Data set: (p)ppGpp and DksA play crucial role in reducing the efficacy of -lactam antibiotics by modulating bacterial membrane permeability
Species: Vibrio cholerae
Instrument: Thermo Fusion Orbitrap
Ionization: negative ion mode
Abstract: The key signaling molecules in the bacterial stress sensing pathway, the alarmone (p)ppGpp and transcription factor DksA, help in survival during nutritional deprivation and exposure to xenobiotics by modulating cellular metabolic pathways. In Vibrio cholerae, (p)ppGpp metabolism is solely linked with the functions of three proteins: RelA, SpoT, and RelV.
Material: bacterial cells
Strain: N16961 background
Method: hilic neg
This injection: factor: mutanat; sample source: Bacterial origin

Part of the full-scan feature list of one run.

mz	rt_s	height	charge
364.9791	441	4.4e4	-
545.9729	441	3.9e4	-
102.9566	441	2.5e4	-
748.9460	441	2.2e4	-
595.4922	441	2.1e4	-
764.9769	441	2.0e4	-
266.9632	441	1.9e4	-
200.9726	441	1.7e4	-
897.9473	441	1.6e4	-
126.9835	441	1.5e4	-
450.9801	442	6.0e4	-
721.9600	442	4.4e4	-
606.9711	442	4.0e4	-
198.9755	442	3.9e4	-
141.1151	442	3.6e4	-
632.9524	442	3.5e4	-
304.9741	442	3.3e4	-
912.9517	442	2.9e4	-
682.9741	442	2.8e4	-
639.9567	442	2.6e4	-
140.9468	442	2.6e4	-
920.0480	442	2.6e4	-
141.0462	442	2.4e4	-
446.9640	442	2.4e4	-
141.0864	442	2.4e4	-
609.4892	442	2.1e4	-
528.9673	442	1.9e4	-
141.0437	442	1.8e4	-
222.9892	442	1.8e4	-
140.9779	442	1.7e4	-
223.9090	442	1.7e4	-
512.9722	442	1.6e4	-
140.9757	442	1.4e4	-
247.9848	442	1.3e4	-
126.9879	442	1.3e4	-
594.9900	444	5.9e4	-
702.9711	444	5.8e4	-
743.9732	444	5.4e4	-
687.0075	444	5.4e4	-
947.0323	444	5.3e4	-
620.9677	444	5.2e4	-
194.9887	444	5.1e4	-
127.9964	444	5.0e4	-
914.9876	444	4.9e4	-
282.9759	444	4.8e4	-
780.5033	444	4.5e4	2
635.9922	444	4.4e4	-
967.9686	444	4.4e4	-
669.4793	444	4.4e4	-
710.4808	444	4.3e4	-
446.9822	444	4.2e4	-
784.9753	444	4.1e4	-
628.4776	444	3.9e4	-
647.9726	444	3.8e4	-
862.5066	444	3.7e4	-
885.9658	444	3.7e4	-
821.5049	444	3.7e4	-
305.0894	444	3.7e4	-
140.9932	444	3.7e4	-
567.9861	444	3.6e4	-
140.9162	444	3.5e4	-
364.9610	444	3.4e4	-
802.0152	444	3.2e4	-
825.9763	444	3.2e4	-
587.4762	444	2.8e4	-
223.0610	444	2.6e4	-
676.9936	444	2.6e4	-
402.9746	444	2.4e4	-
348.9664	444	2.3e4	-
954.0409	444	2.3e4	-
966.9598	444	2.3e4	-
830.9492	444	2.3e4	-
599.9626	444	2.3e4	-
950.9286	444	2.3e4	-
387.1214	444	2.2e4	-
729.9756	444	2.2e4	-
872.0376	444	2.2e4	-
628.9658	444	2.2e4	-
942.9995	444	2.2e4	-
831.0360	444	2.1e4	-
127.0189	444	1.7e4	-
740.9586	444	1.7e4	-
692.9919	444	1.5e4	-
533.9922	446	6.0e4	-
873.9859	446	5.6e4	-
727.0200	446	5.5e4	-
761.0138	446	5.3e4	-
854.9984	446	5.0e4	-
796.9575	446	4.8e4	-
686.0178	446	4.6e4	-
575.4955	446	4.5e4	-
838.0439	446	4.5e4	-
673.0284	446	4.1e4	-
166.9937	446	3.9e4	-
955.9892	446	3.8e4	-
944.0066	446	3.8e4	-
554.4901	446	3.5e4	-
303.6104	446	3.5e4	-
512.9871	446	3.5e4	-
803.9627	446	3.4e4	-
897.5295	446	3.4e4	-
306.4460	446	3.2e4	-
225.1109	446	3.2e4	-
577.0098	446	3.1e4	-
553.0120	446	3.1e4	-
385.0080	446	2.7e4	-
705.9852	446	2.6e4	-
504.9714	446	2.5e4	-
528.9853	446	2.4e4	-
884.9571	446	2.3e4	-
82.0031	446	2.2e4	-
691.2089	446	2.2e4	-
727.5212	446	2.1e4	-
316.9841	446	2.1e4	-
565.9692	446	1.9e4	-
546.9625	446	1.8e4	-
398.9880	446	1.8e4	-
436.9647	446	1.5e4	-
673.9504	446	1.5e4	-
934.9535	446	1.4e4	-
464.9591	446	1.2e4	-
664.9839	448	5.1e4	-
716.9978	448	5.0e4	-
140.9188	448	4.5e4	-
658.9556	448	4.1e4	-
717.9666	448	4.1e4	-
799.9697	448	3.8e4	-
746.9876	448	3.8e4	-
582.9805	448	3.6e4	-
895.0197	448	3.5e4	-
688.9740	448	3.4e4	-
591.9715	448	3.1e4	-
758.9677	448	3.0e4	-
712.9632	448	2.9e4	-
635.9636	448	2.6e4	-
222.9783	448	2.6e4	-
623.9822	448	2.6e4	-
794.9668	448	2.6e4	-
606.9990	448	2.6e4	-
171.0274	448	2.4e4	-
140.8332	448	2.4e4	-
852.9514	448	1.7e4	-
688.9448	450	3.8e4	-
606.9414	450	3.6e4	-
418.9743	450	2.6e4	-
630.9600	450	2.5e4	-
368.9768	451	3.8e4	-
232.9656	451	2.4e4	-
466.9540	451	2.1e4	-
286.9739	451	2.1e4	-
264.9709	451	1.7e4	-
614.9293	451	1.2e4	-
344.9583	453	5.4e4	-
204.9706	453	2.5e4	-
384.9509	453	2.0e4	-
302.9478	453	1.9e4	-
100.9855	453	1.6e4	-
524.9386	453	1.6e4	-
564.9312	453	1.4e4	-
304.9400	453	1.2e4	-
566.9230	453	1.2e4	-
630.9029	453	1.1e4	-
74.9617	453	1.0e4	-
101.9807	453	9.3e3	-
248.9396	453	8.9e3	-
638.8898	453	8.3e3	-
548.8999	453	7.3e3	-
240.9652	453	6.9e3	-
360.9709	453	6.7e3	-
220.9446	455	2.8e4	-
376.9636	455	2.3e4	-
442.9355	455	1.7e4	-
458.9669	455	1.6e4	-
320.9140	455	1.5e4	-
400.9248	455	1.4e4	-
336.9453	455	1.3e4	-
402.9170	455	1.2e4	-
482.9279	455	1.2e4	-
484.9200	455	1.2e4	-
298.9319	455	1.1e4	-
119.9468	455	1.1e4	-
622.9157	455	8.1e3	-
646.9345	455	7.9e3	-
458.8837	455	7.1e3	-
384.8936	455	5.8e3	-
196.9834	455	5.5e3	-
118.9516	457	1.3e4	-
582.8972	457	1.3e4	-
418.9484	457	1.1e4	-
500.8939	457	1.1e4	-
289.0496	457	7.6e3	-
338.9425	457	6.4e3	-
662.9081	457	6.4e3	-
606.8585	457	5.8e3	-
338.9890	458	3.4e4	-
254.9421	458	1.1e4	-
207.0463	458	8.9e3	-
111.0273	458	8.8e3	-
540.8867	458	6.3e3	-
380.9350	458	6.2e3	-
